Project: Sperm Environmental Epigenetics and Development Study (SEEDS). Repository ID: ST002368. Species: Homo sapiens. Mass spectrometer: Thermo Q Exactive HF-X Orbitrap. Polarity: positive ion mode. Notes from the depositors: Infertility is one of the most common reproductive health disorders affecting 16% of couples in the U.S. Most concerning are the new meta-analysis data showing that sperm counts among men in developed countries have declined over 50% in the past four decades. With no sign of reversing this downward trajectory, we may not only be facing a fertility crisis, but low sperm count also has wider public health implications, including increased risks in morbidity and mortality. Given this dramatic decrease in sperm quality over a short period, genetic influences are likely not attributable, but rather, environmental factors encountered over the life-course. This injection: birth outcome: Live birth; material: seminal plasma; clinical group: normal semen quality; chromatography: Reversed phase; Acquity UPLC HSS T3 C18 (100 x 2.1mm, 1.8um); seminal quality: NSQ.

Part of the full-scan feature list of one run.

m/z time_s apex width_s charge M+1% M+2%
138.055 165 1.7e6 6 - - -
246.134 165 1.2e6 9 - - -
437.537 167 2.6e7 6 3 68 -
356.421 167 2.4e7 7 2 31 -
356.671 167 1.9e7 7 - - -
163.977 167 1.7e7 15 - - -
137.046 167 1.7e7 6 - - -
116.986 167 1.4e7 10 - - -
474.892 167 1.3e7 7 - - -
264.144 167 2.4e6 8 - - -
458.722 167 2.1e6 11 2 49 -
152.969 167 1.9e6 137 - - -
178.964 167 1.6e6 75 - - -
102.128 167 1.2e6 37 - - -
293.095 168 9.0e6 4 - - -
359.918 168 7.8e6 6 - - -
479.556 168 6.9e6 6 3 71 -
360.169 168 4.9e6 6 - - -
320.146 168 4.1e6 4 - - -
317.145 169 7.2e6 4 - - -
291.135 169 3.8e6 6 - - -
373.159 169 1.4e6 10 - - -
260.149 171 8.1e6 4 - - -
238.147 171 4.9e6 4 - - -
492.687 171 3.9e6 4 - - -
381.676 171 2.9e6 6 - - -
357.146 171 2.3e6 6 - - -
98.984 171 2.2e6 37 - - -
310.139 171 1.5e6 9 - - -
381.927 171 1.4e6 13 - - -
144.066 172 6.6e6 7 - - -
410.193 172 4.3e6 6 - - -
410.444 172 3.5e6 6 - - -
122.974 172 1.9e6 77 - - -
115.039 172 1.3e6 37 - - -
546.924 172 1.2e6 7 - - -
295.780 174 1.0e7 9 3 36 -
435.184 174 7.6e6 9 2 35 -
413.691 174 5.4e6 7 2 32 -
847.380 174 5.1e6 6 - - -
443.167 174 4.7e6 6 - - -
425.697 174 4.3e6 6 - - -
413.942 174 3.4e6 7 - - -
451.152 174 3.0e6 6 - - -
301.104 174 3.0e6 7 - - -
450.649 174 2.0e6 6 - - -
106.046 174 1.9e6 6 - - -
551.587 174 1.9e6 7 - - -
300.768 174 1.9e6 7 - - -
129.055 174 9.6e5 9 - - -
106.050 175 2.5e6 116 - - -
148.061 175 2.3e6 6 - - -
253.118 177 2.2e7 4 - - -
118.123 177 1.7e7 30 - - -
547.236 177 1.4e7 4 - - -
150.969 177 1.3e7 10 - - -
128.046 177 3.3e6 6 - - -
257.113 178 2.4e7 6 1 12 -
116.986 178 1.6e7 16 - - -
164.985 178 1.5e7 37 - - -
120.081 178 8.5e6 4 - - -
279.095 178 3.9e6 6 - - -
457.678 178 2.5e6 10 2 41 -
412.452 178 2.3e6 4 - - -
290.135 178 2.3e6 4 - - -
119.019 178 9.8e5 137 - - -
296.153 180 2.0e7 6 - - -
284.074 180 2.5e6 6 - - -
262.092 180 1.6e6 6 - - -
181.071 181 9.4e5 10 - - -
309.097 183 3.2e6 6 - - -
142.086 184 2.9e6 6 - - -
137.046 184 2.6e6 6 - - -
413.958 184 2.4e6 6 - - -
458.722 184 1.6e6 6 - - -
435.137 184 8.9e5 19 - - -
127.087 184 8.7e5 6 - - -
367.856 185 1.2e7 7 3 56 -
436.857 185 3.2e6 6 - - -
205.988 185 1.1e6 56 - - -
175.989 185 9.5e5 56 - - -
163.977 187 1.9e7 22 - - -
132.958 187 1.6e7 24 - - -
150.969 187 1.4e7 14 - - -
104.963 187 5.2e6 68 - - -
276.144 187 2.4e6 6 - - -
302.650 187 2.1e6 5 - - -
161.019 187 1.4e6 6 - - -
134.997 188 1.2e7 32 - - -
136.990 188 2.8e6 37 - - -
74.096 188 2.2e6 81 - - -
161.012 188 1.9e6 32 - - -
83.022 188 1.8e6 17 - - -
362.156 188 1.6e6 9 - - -
176.985 188 1.5e6 80 - - -
191.073 190 5.7e6 5 - - -
250.076 190 1.4e6 5 - - -
129.055 190 1.3e6 17 - - -
149.027 190 9.7e5 6 - - -
173.079 191 8.4e6 5 - - -
